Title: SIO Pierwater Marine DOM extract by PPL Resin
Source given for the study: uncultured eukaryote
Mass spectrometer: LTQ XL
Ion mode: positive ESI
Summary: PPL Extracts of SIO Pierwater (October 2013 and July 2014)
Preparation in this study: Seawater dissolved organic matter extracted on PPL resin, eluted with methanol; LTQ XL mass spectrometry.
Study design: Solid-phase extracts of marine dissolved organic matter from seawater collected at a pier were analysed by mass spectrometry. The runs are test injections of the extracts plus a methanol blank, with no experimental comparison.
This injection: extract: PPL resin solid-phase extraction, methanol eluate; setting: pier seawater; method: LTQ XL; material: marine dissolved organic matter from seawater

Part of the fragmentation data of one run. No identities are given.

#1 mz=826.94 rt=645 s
667.401:7 695.462:7 698.492:13 699.507:15 722.016:7 723.139:6 736.590:8 737.493:7 738.491:9 739.479:9 751.377:11 752.534:18 753.498:19 762.459:6 764.549:12 765.463:9 766.445:19 767.512:23 776.517:8 782.523:31 783.629:31 790.521:15 791.534:10 794.463:100 795.513:72 796.723:8 808.498:69 809.492:60

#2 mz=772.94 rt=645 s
627.585:6 643.522:7 644.503:8 645.498:15 669.439:8 682.546:7 685.514:10 696.441:9 697.482:9 698.483:13 699.456:20 708.476:8 710.653:11 711.455:11 712.506:26 713.444:19 722.460:6 727.443:6 728.450:33 729.636:30 736.474:15 737.470:10 740.458:100 741.395:84 743.503:8 744.496:8 754.483:77 755.544:60

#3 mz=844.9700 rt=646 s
599.206:6 711.847:6 716.474:15 717.533:12 739.609:5 743.424:8 756.586:9 757.497:8 768.702:5 769.563:8 770.561:11 771.576:16 780.434:6 781.480:6 782.477:16 783.541:14 784.494:11 785.556:24 794.529:9 800.528:22 801.475:25 808.616:10 809.606:11 812.481:100 813.473:95 815.578:7 826.495:65 827.544:56

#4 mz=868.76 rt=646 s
697.436:6 725.535:6 737.677:7 740.498:16 741.453:10 751.576:5 764.742:6 780.530:8 793.700:6 794.571:12 795.543:10 806.420:12 807.486:12 808.519:19 809.457:6 818.462:6 823.758:5 824.529:21 825.554:15 830.387:6 832.373:23 833.407:9 836.491:100 837.499:52 838.653:8 839.566:6 850.506:70 851.515:40

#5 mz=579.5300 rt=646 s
375.214:3 405.208:3 433.343:5 435.307:4 451.347:6 475.371:7 477.361:5 479.320:4 489.375:4 491.325:10 503.399:10 505.245:22 507.376:4 515.352:4 517.298:16 519.424:29 520.495:4 521.405:4 529.421:5 533.311:4 535.346:32 543.392:11 547.324:100 548.417:10 549.408:7 551.284:4 561.395:65 562.366:10

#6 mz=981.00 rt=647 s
764.385:5 777.490:9 848.549:6 849.492:13 852.496:14 853.460:17 879.482:6 890.550:5 893.565:6 904.704:6 905.597:5 906.507:11 907.594:13 916.679:5 918.521:13 919.533:8 920.483:13 921.587:10 930.573:11 936.690:26 937.561:11 944.417:21 945.473:8 948.535:100 949.548:43 950.579:6 962.568:62 963.619:37

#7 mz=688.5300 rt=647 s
557.372:5 560.477:13 561.515:7 583.403:6 599.481:6 601.514:10 612.437:7 613.566:7 614.444:9 615.411:13 626.383:9 627.398:10 628.341:12 629.390:15 638.521:6 639.510:5 643.652:9 644.474:27 645.435:19 652.488:14 653.431:8 655.672:19 656.464:100 657.417:47 660.443:7 669.495:10 670.568:81 671.474:34

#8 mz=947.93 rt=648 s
757.445:5 758.885:5 785.616:5 801.537:5 815.661:5 817.314:6 819.545:17 820.464:5 841.470:4 845.446:4 861.625:7 873.617:11 874.728:5 883.548:5 885.585:11 887.559:15 897.537:4 902.787:5 903.622:26 904.672:7 909.617:4 911.726:17 915.573:100 916.532:19 917.700:7 919.629:5 929.572:61 930.650:21

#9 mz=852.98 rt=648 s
693.519:7 718.658:8 720.556:9 725.623:9 734.906:9 748.583:7 764.516:9 777.513:7 778.569:17 779.528:14 788.438:7 789.558:7 790.582:9 791.599:14 792.482:22 793.583:21 802.521:11 803.487:9 808.456:37 809.582:30 816.391:15 817.630:22 820.461:100 821.514:75 822.561:8 824.581:7 834.525:77 835.463:73

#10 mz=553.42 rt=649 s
393.398:4 407.318:4 419.389:4 421.355:5 425.366:4 435.370:6 449.262:5 463.466:4 465.073:10 471.319:4 477.200:8 479.407:18 480.255:4 481.290:6 489.313:8 491.345:17 493.205:36 494.264:4 495.231:4 507.446:6 509.254:23 517.250:14 521.294:100 522.437:11 523.325:5 525.312:5 535.310:67 536.325:7

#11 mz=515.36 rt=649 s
341.401:5 355.322:7 369.359:5 387.339:5 397.333:11 399.355:7 411.243:6 413.318:5 423.156:5 427.443:9 439.259:9 441.320:22 451.266:7 453.328:14 454.705:5 455.318:37 465.306:9 469.426:6 471.354:33 477.357:6 479.310:17 483.302:100 484.288:6 485.425:5 487.364:7 496.576:12 497.356:61 498.282:7

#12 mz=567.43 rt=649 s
363.317:4 407.394:4 419.283:4 421.354:5 423.358:3 435.390:16 439.326:4 453.477:9 459.309:4 463.257:8 465.411:4 475.298:4 479.264:9 491.280:11 493.382:25 503.330:4 505.418:16 507.394:39 509.373:3 523.415:30 531.288:9 535.281:100 536.267:8 537.383:4 539.415:4 548.740:22 549.383:53 550.277:7

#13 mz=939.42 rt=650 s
792.724:6 810.700:7 811.726:13 825.790:7 835.596:8 850.667:6 851.611:8 863.464:7 864.655:8 865.496:18 867.002:7 876.602:12 877.617:11 878.544:15 879.666:19 889.479:8 893.801:7 894.652:19 895.619:24 902.505:15 903.613:10 906.546:90 907.527:100 908.547:8 909.759:10 920.564:61 921.535:55 922.562:11

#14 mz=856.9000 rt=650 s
712.493:7 725.577:6 728.513:12 736.691:7 768.633:12 780.397:6 781.332:8 782.519:22 783.549:10 792.443:7 793.415:9 794.590:24 795.622:9 796.514:21 797.417:27 806.526:9 812.555:25 813.545:21 819.515:6 820.654:21 821.618:6 824.431:100 825.433:66 826.577:11 827.551:6 828.626:10 838.479:76 839.531:37

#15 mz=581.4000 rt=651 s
405.414:3 407.335:4 419.356:4 435.292:3 449.437:4 453.389:4 461.359:4 463.363:3 465.289:4 477.404:9 479.469:8 491.342:5 493.382:9 505.343:7 507.449:25 519.426:12 521.377:32 523.251:5 531.361:5 535.307:8 537.379:21 545.310:8 549.332:100 550.268:4 551.303:8 553.289:3 563.300:54 564.383:7

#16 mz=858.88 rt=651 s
655.485:5 683.471:9 713.432:5 730.500:11 731.375:14 758.512:5 769.629:6 770.643:6 782.567:7 783.513:7 784.498:15 785.551:13 794.601:6 796.521:9 797.576:9 798.529:12 799.523:17 808.608:8 812.791:5 813.707:5 814.641:22 815.585:15 822.557:13 823.641:9 826.489:100 827.538:71 840.495:62 841.497:44

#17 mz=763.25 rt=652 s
603.436:6 617.539:9 631.497:7 634.425:6 635.405:17 659.421:9 661.446:8 675.583:10 686.483:8 687.456:9 688.450:10 689.516:17 700.895:12 701.587:12 702.429:15 703.431:23 704.414:6 713.548:7 718.487:27 719.498:31 726.529:11 727.438:13 730.465:100 731.476:88 732.514:9 733.587:11 744.501:58 745.453:67

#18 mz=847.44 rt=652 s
489.321:4 669.365:5 683.629:4 685.502:4 701.608:6 715.448:4 719.421:12 757.580:4 759.587:4 769.437:4 771.638:7 773.126:15 773.897:5 783.383:4 785.372:9 786.777:7 787.517:14 797.474:7 802.225:6 803.401:29 811.529:14 815.302:100 816.185:5 817.587:7 819.581:8 828.819:12 829.577:46 830.655:6

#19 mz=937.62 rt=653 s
633.436:5 661.451:5 723.540:5 763.558:8 775.604:5 809.655:22 821.584:7 835.691:5 847.500:5 849.664:9 861.777:10 863.661:17 873.450:8 875.484:18 876.582:8 877.623:21 887.675:9 893.451:24 894.687:9 900.718:5 901.690:17 904.883:19 905.537:100 906.542:12 907.630:6 918.867:9 919.526:54 920.569:9

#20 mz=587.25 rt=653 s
423.156:6 457.415:5 459.386:13 467.546:6 471.195:5 473.431:6 483.425:5 485.326:5 499.496:12 511.368:7 513.234:30 523.202:8 525.295:18 527.364:29 529.292:5 537.469:10 541.322:10 543.349:45 550.775:7 551.410:13 554.652:25 555.335:100 556.421:7 557.352:14 559.328:17 568.609:20 569.367:66 570.415:10

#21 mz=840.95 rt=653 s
680.460:5 695.503:5 709.487:5 712.521:13 713.503:16 739.476:5 753.536:8 765.555:6 766.465:9 767.542:13 778.550:9 779.418:12 780.504:12 781.537:18 790.392:7 791.430:5 796.483:20 797.544:26 803.604:5 804.573:17 805.523:12 808.404:100 809.479:71 810.550:6 811.679:8 813.443:5 822.477:67 823.558:52

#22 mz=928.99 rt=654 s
741.418:6 783.372:6 800.169:12 801.018:11 801.660:12 839.476:6 840.451:6 841.493:8 852.436:6 854.518:9 855.478:12 866.517:9 867.616:10 868.556:9 869.537:16 878.522:8 879.554:6 884.517:29 885.546:25 892.502:20 893.652:10 896.531:100 897.581:74 898.549:6 899.528:7 910.517:55 911.521:48 928.982:10

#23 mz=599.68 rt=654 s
425.358:5 455.219:4 467.535:4 469.436:5 471.193:13 481.398:6 485.390:9 486.506:22 493.509:4 497.354:7 507.415:5 511.328:10 523.380:6 525.303:26 537.353:12 539.334:34 549.448:9 550.480:5 553.324:5 555.282:32 556.433:5 563.343:12 567.332:100 568.460:18 569.522:9 571.552:11 581.350:67 582.528:17

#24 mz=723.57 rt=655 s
531.317:3 577.431:4 591.384:3 595.445:11 605.421:5 619.530:4 633.504:3 634.732:3 635.389:4 647.396:6 648.681:4 649.413:12 650.512:4 659.488:4 661.329:11 663.389:17 664.364:6 673.369:6 677.422:5 678.674:4 679.475:26 680.503:5 687.405:14 691.391:100 692.449:15 693.538:5 705.372:62 706.383:11

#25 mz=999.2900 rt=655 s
654.651:7 743.340:9 808.525:9 865.535:10 869.739:9 870.495:10 871.743:13 881.600:8 896.724:11 911.677:10 924.526:9 925.572:16 935.618:9 936.708:17 938.493:11 939.587:13 948.506:9 949.613:13 954.643:17 955.624:28 962.506:24 963.589:13 966.596:100 967.567:89 968.604:7 969.874:13 980.593:71 981.667:81

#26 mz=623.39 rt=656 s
433.244:6 465.310:4 477.292:4 491.300:5 495.388:6 517.330:4 519.362:4 521.377:5 535.240:8 547.295:10 549.393:12 550.336:6 551.401:5 559.273:5 561.411:13 563.504:24 564.434:9 573.287:7 577.445:4 579.391:32 580.416:6 587.410:10 591.326:100 592.376:24 593.473:5 595.433:6 605.347:69 606.446:12

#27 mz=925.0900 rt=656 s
722.489:7 763.430:7 796.585:21 797.549:20 821.527:7 836.447:7 848.662:8 849.841:10 850.590:8 851.576:20 860.594:8 861.390:6 862.582:11 864.593:23 865.615:13 874.348:9 875.634:8 880.561:32 881.561:25 888.603:20 889.633:13 892.548:100 893.570:88 894.593:7 895.697:13 896.656:9 906.528:85 907.555:63

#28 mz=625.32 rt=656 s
479.384:6 491.328:4 493.342:6 497.345:11 505.481:5 523.306:6 537.332:13 549.323:11 550.435:5 551.328:18 552.419:6 561.331:8 563.372:11 564.618:5 565.366:21 566.437:10 575.384:8 579.513:7 581.274:45 582.403:5 589.403:12 592.591:10 593.421:100 594.510:12 595.446:9 597.366:8 607.302:94 608.446:11

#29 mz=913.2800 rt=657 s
735.449:5 741.703:6 783.546:7 784.673:16 785.538:17 824.599:5 825.636:7 827.669:5 837.568:9 838.429:11 839.582:10 848.485:6 849.575:8 850.599:12 851.523:12 852.453:9 853.513:17 862.592:5 868.525:29 869.595:32 875.569:5 876.560:9 877.621:18 880.546:98 881.513:100 882.582:6 894.584:64 895.543:61

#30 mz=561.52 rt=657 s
415.305:4 417.311:4 433.291:10 443.342:4 457.441:5 459.381:6 471.425:5 473.315:11 475.395:4 485.343:9 487.307:14 497.393:4 499.387:19 500.438:3 501.339:20 502.569:4 503.512:4 511.454:6 515.323:6 517.316:44 518.334:6 525.395:10 529.339:100 530.318:11 531.394:6 533.376:5 543.315:65 544.404:13
